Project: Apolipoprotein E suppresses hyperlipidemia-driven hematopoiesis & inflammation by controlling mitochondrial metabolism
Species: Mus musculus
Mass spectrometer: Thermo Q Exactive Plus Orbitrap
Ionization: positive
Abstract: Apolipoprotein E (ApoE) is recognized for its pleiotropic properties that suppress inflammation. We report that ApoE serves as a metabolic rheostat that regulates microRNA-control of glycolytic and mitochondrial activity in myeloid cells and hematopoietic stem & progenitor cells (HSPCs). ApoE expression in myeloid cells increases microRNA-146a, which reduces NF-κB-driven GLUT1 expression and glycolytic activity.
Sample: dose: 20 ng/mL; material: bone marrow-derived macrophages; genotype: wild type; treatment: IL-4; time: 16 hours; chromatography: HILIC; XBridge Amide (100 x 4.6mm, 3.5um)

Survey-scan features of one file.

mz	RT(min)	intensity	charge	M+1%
121.9697	11.55	1.3e5	-	-
203.9777	11.55	1.3e5	-	-
803.0036	11.55	1.3e5	-	-
237.9643	11.55	1.2e5	-	-
411.0100	11.55	1.0e5	-	-
169.9861	11.55	8.6e4	-	-
148.0604	11.57	1.3e6	-	-
247.0041	11.57	3.5e5	-	-
298.1011	11.57	2.6e5	-	-
104.9527	11.57	1.9e5	-	-
508.9906	11.57	1.6e5	-	-
105.0056	11.57	1.5e5	-	-
310.0879	11.57	1.1e5	-	-
375.9659	11.57	1.1e5	-	-
590.9931	11.57	9.2e4	-	-
276.1191	11.60	2.9e5	-	-
430.1615	11.60	2.8e5	-	-
300.9696	11.60	2.5e5	-	-
123.9716	11.60	2.1e5	-	-
300.9463	11.60	2.0e5	-	-
308.9334	11.60	1.9e5	-	-
220.0816	11.60	1.9e5	-	-
322.9513	11.60	1.5e5	-	-
273.0437	11.60	1.4e5	-	-
262.9257	11.60	1.1e5	-	-
446.1356	11.60	1.0e5	-	-
424.9338	11.60	8.0e4	-	-
329.0071	11.63	2.7e5	-	-
330.0978	11.63	2.1e5	-	-
104.9987	11.63	1.7e5	-	-
344.1132	11.63	1.3e5	-	-
382.9490	11.63	1.2e5	-	-
132.9872	11.63	9.7e4	-	-
250.9494	11.63	9.4e4	-	-
303.0871	11.63	9.2e4	-	-
350.9183	11.63	7.7e4	-	-
271.0901	11.66	1.6e6	1	8
293.0720	11.66	1.6e6	1	11
315.0538	11.66	1.0e6	-	-
359.1243	11.66	7.8e5	1	17
386.1240	11.66	5.2e5	1	26
288.0874	11.66	4.5e5	-	-
392.0342	11.66	4.4e5	-	-
397.0568	11.66	3.9e5	-	-
344.9845	11.66	3.6e5	-	-
402.0978	11.66	2.6e5	-	-
375.0981	11.66	2.5e5	-	-
334.1375	11.66	2.4e5	-	-
479.0597	11.66	2.2e5	-	-
91.0583	11.66	2.1e5	-	-
561.0626	11.66	1.8e5	-	-
202.9436	11.66	1.7e5	-	-
304.0613	11.66	1.6e5	-	-
331.0610	11.66	1.5e5	-	-
474.0366	11.66	1.5e5	-	-
222.0738	11.66	1.4e5	-	-
316.0824	11.66	1.4e5	-	-
302.1032	11.66	1.3e5	-	-
457.1610	11.66	1.3e5	-	-
342.9307	11.66	1.2e5	-	-
268.1886	11.66	9.4e4	-	-
390.9364	11.66	9.2e4	-	-
246.9336	11.66	7.7e4	-	-
280.0920	11.68	7.4e5	-	-
370.0521	11.68	6.5e5	-	-
362.0951	11.68	3.1e5	-	-
315.0871	11.68	3.0e5	-	-
426.9872	11.68	2.1e5	-	-
296.0651	11.68	1.3e5	-	-
367.1084	11.68	1.2e5	-	-
253.0480	11.68	8.1e4	-	-
215.1005	11.68	7.9e4	-	-
348.0702	11.71	1.3e6	1	25
265.1162	11.71	1.1e6	-	-
260.0531	11.71	6.6e5	-	-
281.0897	11.71	5.2e5	-	-
282.0350	11.71	4.7e5	-	-
304.0168	11.71	3.1e5	-	-
218.9433	11.71	2.9e5	-	-
345.1265	11.71	2.7e5	-	-
242.9618	11.71	2.5e5	-	-
325.9988	11.71	2.1e5	-	-
353.0805	11.71	1.9e5	-	-
147.9981	11.71	1.8e5	-	-
151.0842	11.71	1.5e5	-	-
336.1528	11.71	1.5e5	-	-
304.0080	11.71	8.3e4	-	-
323.1447	11.74	3.9e5	-	-
104.1071	11.74	3.3e5	-	-
266.1597	11.74	1.6e5	-	-
154.0587	11.74	1.5e5	-	-
186.9756	11.74	1.0e5	-	-
288.9918	11.74	8.2e4	-	-
241.0795	11.77	1.2e6	1	10
306.1295	11.77	9.6e5	1	13
263.0616	11.77	7.2e5	-	-
328.1114	11.77	5.4e5	-	-
62.9820	11.77	4.8e5	-	-
285.0433	11.77	3.9e5	-	-
350.0931	11.77	3.1e5	-	-
122.9644	11.77	3.0e5	-	-
271.0781	11.77	2.8e5	-	-
194.9875	11.77	2.1e5	-	-
105.0460	11.77	2.1e5	-	-
372.0753	11.77	2.0e5	-	-
185.8099	11.77	2.0e5	-	-
105.4952	11.77	2.0e5	-	-
104.4932	11.77	1.9e5	-	-
63.7780	11.77	1.2e5	-	-
266.9548	11.77	1.2e5	-	-
64.2551	11.77	1.2e5	-	-
271.0653	11.77	1.2e5	-	-
278.0995	11.77	1.1e5	-	-
349.1830	11.77	1.1e5	-	-
367.0462	11.77	1.0e5	-	-
449.0494	11.77	9.0e4	-	-
210.9565	11.77	8.6e4	-	-
105.5454	11.77	8.2e4	-	-
104.5425	11.77	7.6e4	-	-
249.0961	11.79	4.1e5	-	-
216.9696	11.79	1.2e5	-	-
250.1780	11.79	1.1e5	-	-
184.0947	11.79	9.9e4	-	-
187.0113	11.79	8.0e4	-	-
227.1139	11.82	1.1e6	1	13
238.9516	11.82	5.0e5	-	-
320.9546	11.82	3.0e5	-	-
238.0923	11.82	2.3e5	-	-
298.9725	11.82	1.9e5	-	-
484.9603	11.82	1.1e5	-	-
353.0928	11.85	8.1e5	1	12
442.1469	11.85	4.5e5	-	-
464.1287	11.85	2.6e5	-	-
435.0962	11.85	2.2e5	-	-
402.9572	11.85	1.9e5	-	-
495.1016	11.85	1.6e5	-	-
112.8958	11.85	1.2e5	-	-
604.0433	11.85	9.6e4	-	-
180.9873	11.85	8.9e4	-	-
194.0325	11.85	8.7e4	-	-
134.9665	11.88	1.1e6	-	-
238.9667	11.88	6.0e5	-	-
473.1196	11.88	5.1e5	1	18
560.0785	11.88	3.1e5	-	-
96.9218	11.88	3.1e5	-	-
320.9695	11.88	2.9e5	-	-
204.0867	11.88	2.0e5	-	-
140.1435	11.88	1.4e5	-	-
245.1136	11.88	7.7e4	-	-
173.0211	11.90	4.8e5	-	-
227.0639	11.90	4.6e5	-	-
195.0028	11.90	2.9e5	-	-
271.0278	11.90	2.0e5	-	-
582.0604	11.90	1.7e5	-	-
298.9876	11.90	1.7e5	-	-
172.9225	11.90	1.7e5	-	-
105.0331	11.90	1.3e5	-	-
347.0850	11.90	1.2e5	-	-
254.9410	11.90	1.1e5	-	-
402.9726	11.90	9.6e4	-	-
190.0473	11.90	7.7e4	-	-
369.0666	11.90	7.2e4	-	-
156.9485	11.93	1.2e6	-	-
296.0975	11.93	6.7e5	1	11
376.0906	11.93	5.4e5	-	-
249.0458	11.93	4.2e5	-	-
318.0794	11.93	3.6e5	-	-
175.9931	11.93	3.3e5	-	-
398.0726	11.93	2.5e5	-	-
232.9588	11.93	2.1e5	-	-
161.9929	11.93	1.8e5	-	-
258.0114	11.93	1.6e5	-	-
221.0143	11.93	1.5e5	-	-
420.0544	11.93	1.4e5	-	-
150.9405	11.93	1.3e5	-	-
266.1193	11.93	1.2e5	-	-
278.0871	11.93	1.1e5	-	-
274.9436	11.93	9.4e4	-	-
164.9301	11.93	9.0e4	-	-
254.9256	11.93	8.5e4	-	-
196.9409	11.93	8.1e4	-	-
187.0932	11.93	7.9e4	-	-
419.3156	11.93	7.9e4	-	-
411.0516	11.93	7.7e4	-	-
353.0308	11.93	7.5e4	-	-
235.0925	11.96	3.1e5	-	-
76.0393	11.96	1.6e5	-	-
340.0614	11.96	1.6e5	-	-
345.1057	11.96	1.5e5	-	-
197.9750	11.96	1.2e5	-	-
257.0745	11.96	9.8e4	-	-
279.0561	11.96	8.2e4	-	-
211.2732	11.96	8.2e4	-	-
475.0364	11.99	2.2e5	-	-
261.1311	11.99	1.8e5	-	-
439.1419	11.99	1.1e5	-	-
339.0697	11.99	9.5e4	-	-
298.9599	11.99	7.0e4	-	-
431.0725	12.02	8.8e5	1	11
235.0302	12.02	4.9e5	-	-
318.1294	12.02	4.7e5	1	13
262.9818	12.02	4.2e5	-	-
144.9275	12.02	3.8e5	-	-
453.0544	12.02	3.1e5	-	-
213.0482	12.02	2.4e5	-	-
214.9692	12.02	1.9e5	-	-
257.0121	12.02	1.8e5	-	-
340.1112	12.02	1.8e5	-	-
78.9557	12.02	1.4e5	-	-
434.1866	12.02	1.4e5	-	-
497.0184	12.02	1.2e5	-	-
146.0133	12.02	1.0e5	-	-
362.0936	12.02	8.5e4	-	-
83.0629	12.04	8.0e4	-	-
442.0889	12.10	2.3e5	-	-
129.1386	12.10	1.5e5	-	-
464.0706	12.10	1.1e5	-	-
224.0887	12.10	8.7e4	-	-
281.0484	12.10	7.3e4	-	-
420.1070	12.13	6.1e5	1	15
790.0816	12.13	1.7e5	-	-
173.0784	12.13	1.4e5	-	-
316.0820	12.13	1.2e5	-	-
708.0789	12.16	1.3e6	1	24
217.1047	12.16	2.4e5	-	-
276.1191	12.16	2.4e5	-	-
430.1616	12.16	1.9e5	-	-
702.0708	12.16	1.6e5	-	-
724.0530	12.16	1.2e5	-	-
304.0612	12.16	1.2e5	-	-
766.0370	12.16	7.8e4	-	-
369.0068	12.18	8.6e5	1	12
359.1243	12.18	7.0e5	1	14
194.0787	12.18	4.6e5	-	-
288.0873	12.18	4.6e5	-	-
73.7897	12.18	4.5e5	-	-
73.7886	12.18	2.4e5	-	-
308.0641	12.18	1.8e5	-	-
296.1159	12.18	1.3e5	-	-
402.0976	12.18	1.1e5	-	-
457.1612	12.18	7.0e4	-	-
347.0249	12.21	9.5e5	1	10
342.0696	12.21	8.4e5	1	12
124.0524	12.21	1.1e5	-	-
210.0527	12.21	1.1e5	-	-
289.0713	12.21	9.1e4	-	-
159.1685	12.21	7.0e4	-	-
652.0521	12.24	9.7e5	1	25
204.0865	12.24	5.9e5	-	-
674.0329	12.24	4.5e5	1	19
153.0634	12.24	2.6e5	-	-
64.0176	12.24	2.5e5	-	-
422.0361	12.24	1.9e5	-	-
646.0439	12.24	1.7e5	-	-
390.9889	12.24	1.5e5	-	-
186.0762	12.24	1.4e5	-	-
138.0551	12.24	1.4e5	-	-
384.9808	12.24	1.3e5	-	-
282.1183	12.24	1.3e5	-	-
123.0600	12.24	1.2e5	-	-
144.0656	12.24	8.3e4	-	-
451.0097	12.24	7.4e4	-	-
668.0261	12.27	1.5e5	-	-
123.0508	12.27	9.6e4	-	-
690.0072	12.27	9.3e4	-	-
271.1037	12.30	3.1e5	-	-
346.0197	12.30	2.4e5	-	-
231.0974	12.30	1.5e5	-	-
368.0020	12.30	9.5e4	-	-
293.0856	12.30	8.5e4	-	-
349.0542	12.32	2.1e5	-	-
262.1035	12.32	1.8e5	-	-
371.0362	12.32	7.7e4	-	-
483.1214	12.35	6.1e5	1	21
136.9403	12.35	3.5e5	-	-
186.9884	12.35	1.6e5	-	-
242.9619	12.35	1.3e5	-	-
527.0856	12.35	8.9e4	-	-
164.9300	12.38	3.5e5	-	-
505.1035	12.38	2.3e5	-	-
158.9220	12.38	1.1e5	-	-
180.9038	12.38	1.0e5	-	-
430.0889	12.38	8.6e4	-	-
246.9331	12.38	8.5e4	-	-
142.9481	12.41	7.2e5	-	-
222.0050	12.41	5.7e5	-	-
408.1069	12.41	2.4e5	1	19
183.9744	12.41	2.2e5	-	-
206.0275	12.41	1.9e5	-	-
180.9785	12.41	1.0e5	-	-
380.1037	12.41	9.6e4	-	-
292.1139	12.41	7.9e4	-	-
104.9972	12.41	7.0e4	-	-
221.0769	12.44	7.4e5	1	12
158.1652	12.44	6.1e5	-	-
489.1146	12.44	3.9e5	1	15
347.3167	12.44	3.8e5	-	-
659.1178	12.44	2.5e5	-	-
262.8975	12.44	2.4e5	-	-
205.0820	12.44	1.8e5	-	-
305.1569	12.44	1.4e5	-	-
511.0965	12.44	1.1e5	-	-
199.0389	12.44	9.9e4	-	-
265.0410	12.44	9.9e4	-	-
182.0319	12.44	8.9e4	-	-
336.1400	12.47	1.4e6	-	-
156.0768	12.47	9.7e5	-	-
180.8945	12.47	8.5e5	-	-
247.1666	12.47	7.4e5	-	-
637.1357	12.47	6.0e5	1	28
246.9237	12.47	5.8e5	-	-
358.1219	12.47	5.3e5	-	-
224.0950	12.47	3.4e5	-	-
205.9470	12.47	2.7e5	-	-
166.9163	12.47	1.4e5	-	-
324.1584	12.47	1.3e5	-	-
214.0216	12.47	1.2e5	-	-
243.0588	12.47	1.1e5	-	-
324.0456	12.47	8.3e4	-	-
451.2397	12.47	8.2e4	-	-
196.8684	12.47	7.5e4	-	-
130.0500	12.50	1.5e6	-	-
101.0710	12.50	1.2e6	1	4
170.0812	12.50	9.3e5	1	9
335.0736	12.50	6.2e5	1	9
382.8369	12.50	5.9e5	-	-
310.1132	12.50	5.2e5	-	-
175.1078	12.50	5.0e5	-	-
284.8699	12.50	4.9e5	-	-
192.0397	12.50	3.8e5	-	-
190.1075	12.50	3.8e5	-	-
219.0976	12.50	2.3e5	-	-
357.0556	12.50	2.3e5	-	-
196.0732	12.50	2.1e5	-	-
735.1029	12.50	2.1e5	-	-
300.8437	12.50	2.0e5	-	-
351.1581	12.50	1.8e5	-	-
395.1955	12.50	1.6e5	-	-
422.1954	12.50	1.6e5	-	-
297.0347	12.50	1.3e5	-	-
502.7865	12.50	1.3e5	-	-
301.1870	12.50	1.1e5	-	-
129.0659	12.50	1.0e5	-	-
193.1183	12.50	9.2e4	-	-
757.0836	12.50	9.2e4	-	-
112.0506	12.50	9.2e4	-	-
346.0402	12.50	9.0e4	-	-
204.1231	12.50	7.5e4	-	-
281.9328	12.50	7.4e4	-	-
445.2332	12.50	7.0e4	-	-
310.1679	12.50	7.0e4	-	-
278.8618	12.53	9.1e5	-	-
204.0867	12.53	5.9e5	-	-
324.0590	12.53	4.6e5	-	-
199.9391	12.53	3.5e5	-	-
144.9344	12.53	3.1e5	-	-
162.1125	12.53	2.9e5	-	-
398.8109	12.53	2.4e5	-	-
264.8838	12.53	2.3e5	-	-
239.0316	12.53	1.4e5	-	-
303.9143	12.53	1.3e5	-	-
280.8586	12.53	1.1e5	-	-
146.1175	12.53	1.1e5	-	-
294.8357	12.53	9.2e4	-	-
314.0847	12.53	7.7e4	-	-
152.0706	12.53	7.0e4	-	-
224.9917	12.55	4.4e5	-	-
372.9261	12.55	4.3e5	-	-
153.9571	12.55	3.8e5	-	-
273.9066	12.55	3.8e5	-	-
240.9059	12.55	3.5e5	-	-
377.8817	12.55	2.8e5	-	-
487.9205	12.55	2.7e5	-	-
259.9284	12.55	2.1e5	-	-
602.9143	12.55	2.0e5	-	-
292.1027	12.55	1.9e5	-	-
492.8758	12.55	1.8e5	-	-
274.0922	12.55	1.7e5	-	-
174.8865	12.55	1.6e5	-	-
607.8698	12.55	1.3e5	-	-
256.8800	12.55	1.1e5	-	-
186.0762	12.55	1.1e5	-	-
160.9110	12.55	1.0e5	-	-
497.8316	12.55	9.9e4	-	-
290.0076	12.55	7.9e4	-	-
144.9822	12.58	1.2e6	1	3
235.9505	12.58	6.4e5	-	-
367.9707	12.58	5.3e5	-	-
179.0097	12.58	4.8e5	-	-
230.9954	12.58	4.8e5	-	-
254.9730	12.58	3.1e5	-	-
482.9648	12.58	3.1e5	-	-
363.0156	12.58	3.0e5	-	-
597.9588	12.58	2.3e5	-	-
268.9512	12.58	1.9e5	-	-
250.0174	12.58	1.7e5	-	-
260.0015	12.58	1.6e5	-	-
478.0095	12.58	1.5e5	-	-
135.0235	12.58	1.4e5	-	-
252.1444	12.58	1.4e5	-	-
